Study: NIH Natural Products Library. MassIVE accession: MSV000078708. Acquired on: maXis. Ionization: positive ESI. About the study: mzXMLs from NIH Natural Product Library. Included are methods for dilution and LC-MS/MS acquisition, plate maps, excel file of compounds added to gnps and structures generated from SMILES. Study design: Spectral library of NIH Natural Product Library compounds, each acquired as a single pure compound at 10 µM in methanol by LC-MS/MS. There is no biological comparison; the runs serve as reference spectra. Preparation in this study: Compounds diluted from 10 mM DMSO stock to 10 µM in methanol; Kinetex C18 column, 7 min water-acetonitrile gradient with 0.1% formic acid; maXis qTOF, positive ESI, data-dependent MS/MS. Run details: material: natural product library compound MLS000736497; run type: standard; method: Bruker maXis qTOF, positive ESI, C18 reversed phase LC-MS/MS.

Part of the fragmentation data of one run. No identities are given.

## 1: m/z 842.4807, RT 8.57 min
picco 783.5598 int. 567
picco 782.5569 int. 414
picco 722.5273 int. 508
picco 670.4327 int. 824
picco 610.4105 int. 558
picco 346.1635 int. 581
picco 328.1561 int. 617
picco 318.1682 int. 599
picco 300.1584 int. 900
picco 283.1517 int. 436
picco 282.1482 int. 896
picco 272.1660 int. 572
picco 254.1538 int. 999
picco 158.9614 int. 400

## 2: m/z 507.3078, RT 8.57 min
picco 505.3316 int. 999
picco 490.2146 int. 170
picco 488.4229 int. 129
picco 477.2894 int. 145
picco 397.2484 int. 129
picco 395.2346 int. 247
picco 393.2208 int. 225
picco 389.3943 int. 157
picco 373.1522 int. 129
picco 243.9642 int. 129
picco 236.1542 int. 177
picco 180.0030 int. 157
picco 179.0591 int. 141
picco 129.9908 int. 260

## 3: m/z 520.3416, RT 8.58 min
picco 518.3685 int. 381
picco 517.3666 int. 490
picco 385.1887 int. 406
picco 297.1495 int. 351
picco 296.1393 int. 545
picco 252.7517 int. 412
picco 250.1420 int. 999
picco 218.1083 int. 357
picco 197.0774 int. 357
picco 190.1209 int. 406
picco 184.8898 int. 551
picco 163.1096 int. 545
picco 149.0973 int. 375
picco 127.0467 int. 357

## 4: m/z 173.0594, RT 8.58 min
picco 159.0947 int. 745
picco 158.0958 int. 400
picco 157.0899 int. 999
picco 156.0780 int. 427
picco 155.0640 int. 445
picco 147.0892 int. 345
picco 146.0917 int. 381
picco 145.0760 int. 272
picco 142.0501 int. 145
picco 141.0556 int. 309
picco 130.0657 int. 363
picco 117.0604 int. 418
picco 115.0478 int. 327

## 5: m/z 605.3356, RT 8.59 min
picco 546.3831 int. 206
picco 545.3801 int. 524
picco 494.2782 int. 137
picco 493.2772 int. 341
picco 434.2594 int. 117
picco 433.2551 int. 332
picco 321.1306 int. 155
picco 226.0783 int. 146
picco 225.0753 int. 999
picco 207.0646 int. 397
picco 189.0542 int. 229
picco 179.0699 int. 273
picco 161.0591 int. 439
picco 133.0641 int. 169

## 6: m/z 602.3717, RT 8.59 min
picco 546.3837 int. 122
picco 545.3785 int. 464
picco 493.2751 int. 322
picco 490.3125 int. 96
picco 433.2547 int. 332
picco 321.1278 int. 111
picco 281.1389 int. 72
picco 225.0754 int. 999
picco 207.0649 int. 355
picco 197.0822 int. 74
picco 189.0541 int. 196
picco 179.0704 int. 265
picco 161.0588 int. 244
picco 133.0657 int. 166

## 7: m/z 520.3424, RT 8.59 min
picco 408.2752 int. 328
picco 296.1507 int. 413
picco 278.1383 int. 540
picco 251.1437 int. 348
picco 250.1436 int. 999
picco 236.1248 int. 198
picco 232.1313 int. 246
picco 208.1342 int. 280
picco 191.1059 int. 535
picco 190.1230 int. 181
picco 163.1082 int. 195
picco 149.0982 int. 385
picco 127.1116 int. 204
picco 107.0850 int. 238

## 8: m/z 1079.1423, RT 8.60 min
picco 1077.2627 int. 999
picco 606.3130 int. 140
picco 605.4016 int. 162
picco 534.8799 int. 135
picco 446.1244 int. 132
picco 441.2897 int. 223
picco 357.0623 int. 307
picco 355.0587 int. 180
picco 301.0659 int. 130
picco 300.0675 int. 138
picco 281.0489 int. 146
picco 226.9505 int. 278
picco 215.0856 int. 146
picco 139.8527 int. 125

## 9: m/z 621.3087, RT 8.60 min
picco 619.4231 int. 999
picco 619.3912 int. 999
picco 619.0761 int. 453
picco 618.3781 int. 402
picco 562.4270 int. 463
picco 376.3650 int. 391
picco 341.3746 int. 453
picco 340.3469 int. 721
picco 311.2935 int. 422
picco 286.2148 int. 546
picco 283.2798 int. 484
picco 233.1999 int. 474
picco 226.9545 int. 453
picco 207.8738 int. 474

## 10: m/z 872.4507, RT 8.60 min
picco 870.5727 int. 471
picco 812.5302 int. 599
picco 754.5381 int. 424
picco 589.2997 int. 418
picco 391.2052 int. 430
picco 390.1809 int. 796
picco 372.1778 int. 807
picco 354.1678 int. 651
picco 344.1848 int. 999
picco 326.1739 int. 418
picco 308.1606 int. 563
picco 302.1342 int. 563
picco 253.1771 int. 599
picco 145.0663 int. 837

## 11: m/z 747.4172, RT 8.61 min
picco 745.5421 int. 383
picco 744.5356 int. 415
picco 688.4884 int. 335
picco 635.3756 int. 223
picco 633.4163 int. 212
picco 424.2770 int. 283
picco 269.1000 int. 318
picco 252.0943 int. 184
picco 251.0909 int. 999
picco 234.0891 int. 272
picco 233.0795 int. 435
picco 215.0730 int. 171
picco 205.0856 int. 443
picco 161.0945 int. 171

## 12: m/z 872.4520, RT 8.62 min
picco 814.5772 int. 483
picco 813.5307 int. 509
picco 812.5231 int. 849
picco 753.5159 int. 725
picco 752.5037 int. 516
picco 619.4391 int. 483
picco 346.2025 int. 562
picco 345.1711 int. 621
picco 344.1841 int. 647
picco 326.1738 int. 999
picco 308.1627 int. 496
picco 280.1599 int. 470
picco 253.1535 int. 464
picco 226.9516 int. 490

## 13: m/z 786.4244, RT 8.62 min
picco 728.5234 int. 651
picco 727.5106 int. 497
picco 705.5331 int. 410
picco 614.3661 int. 458
picco 554.3488 int. 801
picco 442.2243 int. 574
picco 346.1649 int. 999
picco 328.1563 int. 478
picco 318.1671 int. 965
picco 300.1584 int. 671
picco 282.1454 int. 888
picco 254.1514 int. 617
picco 217.0807 int. 675
picco 171.0783 int. 468

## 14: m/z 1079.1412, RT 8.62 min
picco 1077.2563 int. 999
picco 661.4498 int. 173
picco 608.8884 int. 202
picco 605.3917 int. 147
picco 439.3701 int. 109
picco 416.3366 int. 116
picco 361.0726 int. 109
picco 355.0739 int. 128
picco 340.8160 int. 107
picco 316.1848 int. 109
picco 296.9872 int. 121
picco 285.0190 int. 114
picco 226.9584 int. 166
picco 158.9617 int. 176

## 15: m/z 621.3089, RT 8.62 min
picco 619.4822 int. 657
picco 619.4335 int. 828
picco 619.4056 int. 999
picco 618.4578 int. 742
picco 551.3485 int. 642
picco 513.2726 int. 599
picco 479.4480 int. 870
picco 357.1429 int. 671
picco 340.2137 int. 614
picco 284.2723 int. 599
picco 283.2597 int. 614
picco 265.9580 int. 657
picco 174.9840 int. 614
picco 159.0806 int. 685

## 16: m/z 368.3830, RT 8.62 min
picco 340.1623 int. 999
picco 336.1989 int. 646
picco 327.2211 int. 744
picco 307.1313 int. 685
picco 305.1743 int. 803
picco 269.8669 int. 764
picco 268.9784 int. 646
picco 234.1247 int. 725
picco 216.9664 int. 705
picco 180.1364 int. 940
picco 171.1408 int. 744
picco 162.0968 int. 646
picco 135.0003 int. 666
picco 132.1598 int. 666

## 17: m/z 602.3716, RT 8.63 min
picco 600.4240 int. 566
picco 546.3821 int. 225
picco 545.3779 int. 473
picco 493.2754 int. 413
picco 490.3078 int. 407
picco 488.2939 int. 240
picco 433.2551 int. 440
picco 225.0750 int. 999
picco 207.0645 int. 584
picco 189.0548 int. 245
picco 179.0684 int. 517
picco 161.0596 int. 463
picco 151.0743 int. 250
picco 133.0652 int. 196

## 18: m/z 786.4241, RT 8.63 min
picco 728.5195 int. 326
picco 727.4973 int. 499
picco 726.4922 int. 948
picco 615.3691 int. 340
picco 614.3593 int. 562
picco 554.3433 int. 311
picco 364.1758 int. 451
picco 347.1705 int. 330
picco 346.1623 int. 999
picco 318.1663 int. 587
picco 300.1584 int. 486
picco 282.1468 int. 460
picco 272.1591 int. 307
picco 254.1536 int. 655

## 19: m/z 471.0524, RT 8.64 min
picco 469.3860 int. 175
picco 469.2841 int. 90
picco 362.2422 int. 90
picco 329.2295 int. 87
picco 319.2284 int. 106
picco 174.1171 int. 100
picco 173.1177 int. 226
picco 172.1151 int. 999
picco 160.1114 int. 153
picco 129.9885 int. 116
picco 118.0457 int. 130
picco 116.0537 int. 486
picco 102.8585 int. 124
picco 101.9904 int. 104

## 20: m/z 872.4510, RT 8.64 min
picco 837.6006 int. 354
picco 814.5487 int. 428
picco 813.5463 int. 856
picco 812.5166 int. 776
picco 761.4145 int. 441
picco 753.5183 int. 441
picco 752.4952 int. 410
picco 390.1902 int. 999
picco 344.1840 int. 515
picco 326.1749 int. 372
picco 308.1611 int. 751
picco 299.1621 int. 428
picco 298.1792 int. 447
picco 226.9540 int. 819

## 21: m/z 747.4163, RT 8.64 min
picco 745.5333 int. 332
picco 744.5399 int. 501
picco 744.4724 int. 258
picco 688.5052 int. 597
picco 687.4728 int. 505
picco 667.5260 int. 288
picco 661.4451 int. 446
picco 575.3585 int. 302
picco 442.2761 int. 317
picco 252.0926 int. 265
picco 251.0910 int. 999
picco 223.0935 int. 302
picco 205.0890 int. 461
picco 189.0963 int. 501

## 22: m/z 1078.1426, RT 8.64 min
picco 1008.2234 int. 533
picco 661.4737 int. 600
picco 506.2052 int. 544
picco 479.2826 int. 566
picco 465.9360 int. 533
picco 409.4502 int. 533
picco 396.9072 int. 566
picco 394.6980 int. 688
picco 359.0256 int. 855
picco 357.0660 int. 855
picco 300.0594 int. 544
picco 286.0082 int. 633
picco 167.0599 int. 999
picco 163.9671 int. 555

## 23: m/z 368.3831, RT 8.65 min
picco 366.2063 int. 754
picco 366.1654 int. 999
picco 359.9958 int. 774
picco 339.1942 int. 795
picco 325.3376 int. 897
picco 324.3225 int. 734
picco 301.0410 int. 815
picco 289.2870 int. 795
picco 252.9858 int. 979
picco 248.9787 int. 917
picco 228.0803 int. 877
picco 154.9908 int. 815
picco 146.0940 int. 917
picco 134.1738 int. 795

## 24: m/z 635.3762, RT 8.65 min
picco 633.4319 int. 802
picco 632.4528 int. 401
picco 598.8779 int. 353
picco 534.6730 int. 408
picco 523.3304 int. 523
picco 521.3115 int. 999
picco 361.1711 int. 381
picco 316.1743 int. 381
picco 265.3224 int. 353
picco 264.1202 int. 394
picco 226.9532 int. 877
picco 161.0597 int. 401
picco 158.9633 int. 632
picco 122.0959 int. 347

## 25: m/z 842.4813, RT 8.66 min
picco 782.5520 int. 765
picco 730.4474 int. 364
picco 670.4232 int. 269
picco 610.4078 int. 339
picco 558.3016 int. 378
picco 498.2807 int. 519
picco 364.1738 int. 287
picco 346.1640 int. 556
picco 318.1700 int. 261
picco 301.1467 int. 281
picco 300.1590 int. 999
picco 282.1449 int. 368
picco 273.1492 int. 339
picco 254.1539 int. 537

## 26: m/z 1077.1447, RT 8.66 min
picco 430.0179 int. 271
picco 373.0942 int. 340
picco 361.0264 int. 404
picco 357.0633 int. 601
picco 356.0671 int. 650
picco 355.0676 int. 999
picco 341.0160 int. 335
picco 328.9116 int. 300
picco 326.0306 int. 300
picco 299.0620 int. 266
picco 266.9981 int. 374
picco 260.9352 int. 271
picco 226.9518 int. 541
picco 226.0589 int. 394

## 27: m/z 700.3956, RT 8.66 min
picco 640.4526 int. 806
picco 588.3516 int. 335
picco 529.3194 int. 409
picco 416.1974 int. 714
picco 321.1497 int. 579
picco 320.1459 int. 999
picco 302.1476 int. 328
picco 274.1454 int. 335
picco 256.1342 int. 455
picco 247.1465 int. 386
picco 226.9501 int. 389
picco 173.0597 int. 313
picco 165.0544 int. 332
picco 158.9607 int. 409

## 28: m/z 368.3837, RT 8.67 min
picco 366.2490 int. 868
picco 341.2018 int. 901
picco 329.1860 int. 655
picco 324.3260 int. 639
picco 319.1358 int. 704
picco 288.1574 int. 868
picco 282.2792 int. 852
picco 281.2937 int. 590
picco 262.2292 int. 606
picco 255.7343 int. 655
picco 185.8868 int. 721
picco 184.8897 int. 622
picco 129.1141 int. 590
picco 119.0844 int. 999

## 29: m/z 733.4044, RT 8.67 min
picco 731.5161 int. 843
picco 674.4760 int. 750
picco 673.4648 int. 843
picco 666.4445 int. 552
picco 621.3599 int. 999
picco 562.3432 int. 926
picco 561.3472 int. 802
picco 516.8361 int. 666
picco 509.2522 int. 573
picco 337.1081 int. 614
picco 297.0978 int. 614
picco 279.0800 int. 979
picco 261.0606 int. 614
picco 225.0724 int. 875

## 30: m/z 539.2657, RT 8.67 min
picco 537.4086 int. 100
picco 537.3369 int. 93
picco 537.2574 int. 101
picco 536.6080 int. 152
picco 498.2823 int. 175
picco 497.3303 int. 171
picco 497.2780 int. 999
picco 453.3073 int. 82
picco 441.2105 int. 341
picco 215.7983 int. 75
picco 196.1006 int. 89
picco 184.9763 int. 79
picco 162.1323 int. 98
picco 129.9884 int. 77
